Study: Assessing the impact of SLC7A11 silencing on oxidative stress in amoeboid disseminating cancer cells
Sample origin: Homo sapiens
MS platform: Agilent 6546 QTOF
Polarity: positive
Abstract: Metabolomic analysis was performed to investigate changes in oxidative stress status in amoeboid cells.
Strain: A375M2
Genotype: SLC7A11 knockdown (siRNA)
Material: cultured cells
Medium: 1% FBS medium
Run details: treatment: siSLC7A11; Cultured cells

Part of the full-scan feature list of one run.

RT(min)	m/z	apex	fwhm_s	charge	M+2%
16.31	317.150	2.2e4	5	-	-
16.31	271.186	2.2e4	8	1	-
16.31	434.333	1.7e4	5	1	-
16.31	628.196	7.4e3	6	-	-
16.31	283.272	5.6e3	6	-	-
16.32	486.163	1.2e4	5	-	-
16.32	789.245	6.3e3	5	1	-
16.34	342.371	1.4e4	6	1	-
16.36	310.156	1.4e4	6	1	-
16.36	417.279	5.6e3	12	-	-
16.39	340.355	1.7e4	5	1	-
16.39	302.303	7.3e3	6	-	-
16.39	348.323	6.2e3	6	-	-
16.41	355.329	2.4e4	7	1	-
16.41	369.344	7.9e3	12	1	-
16.41	228.267	7.6e3	6	-	-
16.41	280.653	5.8e3	12	-	-
16.42	277.178	1.5e4	8	1	-
16.42	329.314	1.1e4	6	-	-
16.42	351.298	8.6e3	5	-	-
16.42	353.148	7.6e3	6	-	-
16.42	268.261	6.9e3	8	-	-
16.42	323.267	6.3e3	5	-	-
16.42	331.166	6.0e3	7	-	-
16.44	339.152	2.1e4	7	1	-
16.44	390.306	1.8e4	5	-	-
16.44	262.142	1.0e4	6	-	-
16.44	475.321	7.5e3	202	-	-
16.46	574.456	5.8e3	12	1	-
16.46	258.278	5.4e3	7	-	-
16.46	325.102	5.4e3	6	-	-
16.47	342.371	1.5e4	6	-	-
16.47	313.319	9.4e3	7	1	-
16.49	244.262	7.3e3	5	-	-
16.49	107.084	5.9e3	11	-	-
16.51	648.222	7.6e3	6	1	-
16.52	540.393	6.2e3	35	-	-
16.54	301.253	1.2e4	5	-	-
16.56	272.293	8.8e3	4	-	-
16.59	927.674	5.6e3	4	-	-
16.61	282.277	8.3e3	6	-	-
16.61	505.376	5.6e3	13	-	-
16.64	482.392	2.4e4	12	1	10
16.64	437.190	2.3e4	6	1	-
16.64	453.164	1.6e4	5	1	-
16.64	419.238	5.4e3	9	-	-
16.66	504.374	1.4e4	12	-	-
16.66	489.300	9.5e3	12	1	-
16.66	409.144	8.5e3	13	-	-
16.66	286.309	5.5e3	5	-	-
16.67	342.371	2.1e4	5	1	-
16.67	327.118	6.8e3	11	-	-
16.67	555.391	5.9e3	30	1	-
16.67	462.841	5.7e3	102	-	-
16.69	769.298	9.1e3	10	1	25
16.71	773.270	8.7e3	12	-	-
16.72	524.367	2.0e4	48	-	-
16.72	447.125	7.6e3	7	-	-
16.72	429.076	7.3e3	5	-	-
16.74	270.277	1.9e4	6	-	-
16.74	114.090	1.2e4	5	-	-
16.74	321.324	6.1e3	5	-	-
16.74	268.272	5.6e3	6	-	-
16.76	372.118	2.7e4	6	1	-
16.77	299.180	1.1e4	6	1	-
16.77	104.106	8.9e3	39	-	-
16.77	348.323	8.8e3	5	-	-
16.77	628.200	5.7e3	4	1	-
16.79	525.371	7.5e3	34	-	-
16.79	628.193	5.8e3	7	1	-
16.82	546.349	1.5e4	55	-	-
16.82	569.360	1.1e4	31	-	-
16.82	429.237	1.1e4	22	-	-
16.82	267.278	5.7e3	5	-	-
16.82	217.103	5.7e3	113	-	-
16.84	316.319	2.1e4	4	1	-
16.84	554.369	2.1e4	35	1	-
16.84	282.277	1.7e4	5	1	-
16.84	369.345	1.6e4	4	1	-
16.84	927.665	1.4e4	14	1	23
16.84	1051.793	1.3e4	20	1	43
16.84	242.915	1.2e4	245	-	-
16.84	445.180	9.4e3	11	-	-
16.84	383.181	6.9e3	4	-	-
16.84	464.382	5.3e3	15	1	-
16.86	419.156	2.3e4	4	1	-
16.86	346.308	9.0e3	4	-	-
16.86	300.288	6.5e3	4	-	-
16.86	355.330	5.5e3	5	-	-
16.87	515.279	1.9e4	23	-	-
16.87	349.133	8.9e3	5	-	-
16.87	293.172	5.6e3	6	-	-
16.89	237.111	2.5e4	6	-	-
16.89	209.116	2.1e4	6	-	-
16.89	293.067	6.0e3	6	-	-
16.91	232.110	1.4e4	7	1	-
16.91	228.267	1.3e4	9	1	-
16.91	339.781	7.5e3	9	3	-
16.91	339.755	6.8e3	9	-	-
16.91	383.324	5.4e3	8	-	-
16.92	270.312	9.1e3	10	-	-
16.92	339.915	7.8e3	10	-	-
16.92	339.774	6.9e3	11	-	-
16.92	340.007	6.6e3	9	-	-
16.94	290.282	1.7e4	9	1	-
16.94	310.308	1.1e4	8	-	-
16.94	252.267	8.9e3	9	1	-
16.94	470.356	6.8e3	4	-	-
16.94	339.945	6.6e3	8	-	-
16.94	339.747	5.9e3	11	3	-
16.94	340.016	5.4e3	8	-	-
16.96	341.436	2.1e4	5	-	-
16.96	256.262	1.5e4	9	1	-
16.96	339.643	1.4e4	10	2	-
16.96	342.371	1.1e4	7	1	-
16.96	339.664	1.1e4	10	-	-
16.96	268.298	1.1e4	8	-	-
16.96	224.236	8.5e3	8	-	-
16.96	339.803	8.0e3	11	3	-
16.96	339.898	7.3e3	9	3	-
16.96	450.288	6.9e3	4	-	-
16.96	126.090	6.8e3	8	-	-
16.96	340.649	6.6e3	10	3	-
16.96	339.965	6.5e3	9	-	-
16.96	340.054	6.4e3	10	-	-
16.96	339.874	6.3e3	8	-	-
16.96	516.282	5.8e3	24	-	-
16.96	621.413	5.5e3	13	1	-
16.96	340.689	5.5e3	7	2	-
16.96	240.267	5.4e3	7	-	-
16.97	361.317	1.7e4	5	1	-
16.97	339.709	7.8e3	5	3	-
16.97	339.738	7.6e3	9	-	-
16.97	339.847	7.1e3	7	3	-
16.97	339.826	6.8e3	9	3	-
17.01	369.186	7.0e3	7	-	-
17.04	587.300	7.8e3	14	1	-
17.06	277.176	8.3e3	6	-	-
17.06	343.330	6.5e3	5	-	-
17.07	449.146	1.7e4	5	1	-
17.07	371.324	1.2e4	8	1	-
17.07	490.358	1.2e4	5	-	-
17.07	365.311	1.1e4	5	-	-
17.07	298.308	7.7e3	5	-	-
17.07	316.319	7.2e3	5	-	-
17.09	372.309	7.7e3	5	-	-
17.11	338.260	5.7e3	5	-	-
17.12	515.353	6.9e3	8	1	-
17.14	103.955	1.3e4	230	-	-
17.14	513.263	1.3e4	11	1	-
17.14	453.184	5.4e3	7	-	-
17.16	416.350	5.5e3	6	-	-
17.17	258.277	2.2e4	6	1	-
17.17	380.253	1.0e4	5	1	-
17.17	402.234	6.3e3	6	-	-
17.19	311.304	1.1e4	6	1	-
17.19	456.196	9.0e3	11	1	-
17.19	1067.790	6.7e3	11	1	59
17.19	522.352	6.3e3	40	-	-
17.19	898.317	6.1e3	8	1	-
17.19	556.366	6.0e3	13	-	-
17.21	1051.793	2.3e4	9	1	36
17.21	569.360	1.7e4	12	1	22
17.21	1067.781	7.7e3	9	-	-
17.22	319.055	1.7e4	9	1	17
17.22	448.349	7.2e3	7	-	-
17.24	426.366	1.4e4	8	1	-
17.24	507.195	1.3e4	8	1	-
17.26	351.192	5.7e3	7	-	-
17.27	256.298	1.1e4	7	-	-
17.29	412.351	9.0e3	6	-	-
17.29	848.534	6.7e3	5	-	-
17.29	473.261	6.4e3	7	-	-
17.29	135.079	5.9e3	4	-	-
17.31	460.266	1.7e4	6	1	-
17.31	119.085	1.3e4	7	-	-
17.31	967.581	1.1e4	8	1	38
17.31	281.135	6.0e3	5	-	-
17.31	432.236	5.4e3	7	-	-
17.32	293.293	7.4e3	5	-	-
17.34	450.288	1.1e4	6	-	-
17.34	805.534	5.7e3	4	-	-
17.36	339.299	9.1e3	5	-	-
17.36	451.292	5.7e3	7	-	-
17.37	617.245	1.5e4	9	1	-
17.37	359.144	1.4e4	6	1	-
17.37	391.327	1.0e4	6	1	-
17.37	305.170	7.7e3	8	-	-
17.37	355.281	5.4e3	12	-	-
17.41	329.134	1.7e4	7	1	-
17.41	327.176	9.6e3	6	-	-
17.41	217.103	5.5e3	26	-	-
17.42	475.321	1.2e4	22	1	-
17.42	410.371	5.9e3	7	-	-
17.44	409.340	1.5e4	5	1	-
17.44	431.322	5.4e3	5	-	-
17.46	256.298	1.1e4	6	-	-
17.46	113.059	7.2e3	6	-	-
17.46	251.124	6.5e3	8	-	-
17.47	433.339	2.2e4	5	-	-
17.47	393.149	1.3e4	6	-	-
17.47	339.132	6.9e3	7	-	-
17.49	269.136	1.9e4	7	1	-
17.49	331.166	1.7e4	6	1	-
17.49	107.085	1.6e4	7	-	-
17.49	135.079	1.4e4	6	-	-
17.49	163.074	1.2e4	7	-	-
17.49	181.121	1.1e4	7	-	-
17.49	339.152	8.5e3	7	1	-
17.49	345.181	8.0e3	5	-	-
17.49	324.185	7.0e3	7	-	-
17.49	167.105	6.7e3	5	-	-
17.49	367.164	5.9e3	6	-	-
17.51	241.142	2.4e4	6	1	-
17.51	209.116	9.3e3	7	-	-
17.51	359.144	7.6e3	7	-	-
17.51	195.100	5.3e3	6	-	-
17.52	329.228	5.5e3	10	-	-
17.54	468.306	2.6e4	6	1	-
17.54	490.287	2.1e4	7	1	-
17.54	104.106	1.7e4	21	-	-
17.54	529.354	1.3e4	9	1	-
17.54	305.282	1.0e4	48	-	-
17.54	556.364	6.0e3	15	-	-
17.56	417.141	2.1e4	6	1	-
17.56	321.141	7.1e3	6	-	-
17.56	425.154	6.4e3	10	-	-
17.56	546.276	5.8e3	18	1	-
17.57	555.380	1.4e4	24	1	-
17.57	264.897	9.5e3	221	-	-
17.57	337.319	8.3e3	4	-	-
17.57	524.294	5.7e3	24	1	-
17.57	347.304	5.4e3	4	-	-
17.59	482.357	1.6e4	27	1	-
17.59	963.499	1.3e4	7	1	23
17.59	623.312	1.2e4	50	-	-
17.59	351.175	1.1e4	6	1	-
17.59	493.244	8.7e3	6	2	-
17.59	547.344	6.2e3	19	-	-
17.61	353.350	2.1e4	7	1	-
17.62	194.116	1.4e4	6	-	-
17.64	555.394	1.2e4	5	-	-
17.64	343.149	8.4e3	7	-	-
17.64	935.446	7.0e3	4	-	-
17.64	335.217	6.9e3	17	1	-
17.64	495.216	6.7e3	6	-	-
17.66	307.074	1.3e4	7	1	-
17.66	504.339	1.2e4	32	-	-
17.66	645.294	8.4e3	58	-	-
17.66	471.231	7.1e3	7	2	-
17.66	105.953	6.5e3	93	-	-
17.66	595.279	5.8e3	8	-	-
17.67	437.191	1.8e4	7	-	-
17.67	319.310	1.2e4	5	-	-
17.67	449.146	1.2e4	5	-	-
17.69	771.515	1.6e4	7	1	18
17.69	913.548	1.6e4	6	1	26
17.69	647.387	1.3e4	8	1	-
17.69	235.131	1.3e4	7	-	-
17.69	391.329	8.9e3	7	-	-
17.69	415.119	8.0e3	6	1	-
17.69	249.156	5.4e3	46	-	-
17.71	318.313	1.8e4	5	-	-
17.71	789.420	1.5e4	5	1	20
17.71	412.200	1.3e4	18	1	-
17.71	427.169	1.1e4	18	1	-
17.71	377.164	1.0e4	5	-	-
17.71	273.087	8.6e3	7	-	-
17.72	281.293	2.0e4	5	1	-
17.76	280.298	1.0e4	5	-	-
17.76	307.222	6.8e3	9	1	-
17.76	516.302	6.1e3	6	-	-
17.76	595.281	5.6e3	24	1	-
17.76	421.217	5.6e3	7	-	-
17.77	451.191	1.8e4	6	1	-
17.77	249.108	1.5e4	6	-	-
17.77	299.100	9.3e3	6	-	-
17.79	464.304	7.8e3	5	1	-
17.79	429.185	7.7e3	50	-	-
17.81	539.206	2.4e4	6	1	-
17.81	423.196	1.5e4	6	1	-
17.81	1069.783	6.0e3	32	-	-
17.82	342.371	1.4e4	6	-	-
17.82	315.155	1.4e4	7	1	-
17.82	371.144	9.9e3	12	-	-
17.82	945.647	5.8e3	33	-	-
17.82	434.228	5.4e3	42	-	-
17.84	310.234	1.4e4	5	1	-
17.84	496.386	6.4e3	6	-	-
17.86	682.351	8.8e3	5	1	-
17.86	417.279	6.3e3	7	-	-
17.87	407.165	2.3e4	6	1	-
17.87	569.379	5.5e3	9	-	-
17.89	556.368	7.5e3	50	-	-
17.89	373.254	7.1e3	7	-	-
17.91	329.228	9.9e3	7	-	-
17.91	285.201	9.4e3	8	-	-
17.91	363.139	6.5e3	5	-	-
17.94	555.389	1.5e4	39	-	-
17.94	514.236	6.1e3	6	-	-
17.94	335.099	5.8e3	91	-	-
17.96	555.367	2.1e4	55	-	-
17.96	583.268	8.7e3	7	-	-
17.96	286.879	7.0e3	101	-	-
17.96	609.332	6.7e3	6	-	-
17.99	337.233	1.1e4	7	1	-
17.99	416.271	6.6e3	22	-	-
17.99	556.385	6.1e3	34	-	-
18.01	493.163	8.8e3	6	-	-
18.01	507.216	8.1e3	10	1	-
18.02	493.243	1.3e4	6	2	-
18.02	457.151	1.1e4	6	1	-
18.02	435.354	5.9e3	6	1	-
18.04	943.655	1.9e4	60	-	-
18.04	387.249	6.1e3	5	-	-
18.04	300.288	5.7e3	7	-	-
18.06	550.250	1.7e4	6	1	-
18.06	528.268	1.5e4	6	1	-
18.06	572.232	7.2e3	6	-	-
18.06	597.246	6.9e3	9	-	-
18.07	539.243	2.4e4	7	1	-
18.07	385.340	1.2e4	5	-	-
18.07	425.285	8.5e3	14	1	-
18.07	471.229	8.0e3	6	2	-
18.07	249.181	7.5e3	7	-	-
18.07	804.598	6.4e3	8	-	-
18.09	381.259	1.7e4	7	1	-
18.09	935.446	9.4e3	6	1	-
18.09	643.279	7.0e3	25	1	-
18.09	550.347	5.4e3	25	1	-
18.11	621.296	8.4e3	33	1	-
18.11	572.328	7.2e3	18	1	-
18.11	367.128	5.7e3	9	-	-
18.12	520.248	1.6e4	6	1	-
18.12	217.631	9.2e3	4	2	-
18.12	268.298	7.9e3	5	-	-
18.12	415.300	6.8e3	38	-	-
18.14	548.271	2.1e4	6	1	-
18.14	494.321	1.9e4	8	1	11
18.14	526.289	1.8e4	6	1	-
18.14	451.170	1.8e4	6	1	18
18.14	555.392	1.3e4	26	-	-
18.14	239.663	1.2e4	4	2	-
18.14	434.255	1.2e4	5	-	-
18.14	570.252	1.0e4	6	-	-
18.14	448.251	7.0e3	16	1	-
18.14	385.272	5.7e3	6	-	-
18.16	516.302	1.6e4	8	1	-
18.16	580.336	8.4e3	4	-	-
18.16	469.180	8.1e3	17	-	-
18.16	413.214	6.3e3	6	-	-
18.16	532.407	5.7e3	27	-	-
18.17	312.360	1.4e4	4	1	-
18.17	367.366	6.8e3	7	-	-
18.17	1067.813	6.2e3	9	-	-
18.17	432.241	5.7e3	42	-	-
18.19	357.143	7.0e3	12	-	-
18.19	475.363	6.6e3	6	-	-
18.21	365.112	1.2e4	6	-	-
18.21	773.397	1.2e4	7	1	-
18.21	383.123	8.5e3	5	-	-
18.21	381.085	5.4e3	6	-	-
18.22	879.515	1.1e4	6	1	24
18.22	333.312	7.2e3	5	-	-
18.24	283.261	1.2e4	6	-	-
18.26	337.102	1.5e4	7	1	-
18.26	422.260	1.2e4	6	1	-
18.26	241.176	7.4e3	7	-	-
18.26	427.387	7.2e3	5	-	-
18.26	510.351	5.5e3	20	1	-
18.27	546.253	1.6e4	7	1	-
18.27	400.339	1.5e4	5	-	-
18.27	853.512	1.3e4	6	1	24
18.27	523.211	1.2e4	6	1	-
18.27	361.272	1.2e4	6	1	-
18.27	355.083	7.9e3	5	-	-
18.27	340.354	6.9e3	6	-	-
18.27	483.196	5.9e3	12	-	-
18.27	467.164	5.6e3	7	-	-
18.29	839.283	9.4e3	7	1	29
18.29	119.085	8.8e3	5	-	-
18.29	484.372	6.9e3	5	1	-
18.29	532.334	6.1e3	17	-	-
18.29	453.370	5.4e3	6	-	-
18.31	337.160	1.1e4	15	1	-
18.31	482.252	6.0e3	18	-	-
18.32	339.176	2.3e4	15	-	-
18.32	599.233	1.1e4	6	1	-
18.32	590.318	5.6e3	6	1	-
18.34	555.365	1.8e4	8	-	-
18.34	533.361	6.3e3	13	-	-
18.34	1069.787	6.2e3	52	1	-
18.34	408.290	6.1e3	5	-	-
18.34	661.268	6.0e3	6	-	-
18.36	555.382	1.7e4	18	-	-
18.36	407.165	1.5e4	5	1	-
18.36	673.204	7.6e3	5	1	-
18.36	357.181	7.4e3	6	-	-
18.36	583.269	6.8e3	5	-	-
18.36	821.514	6.3e3	67	-	-
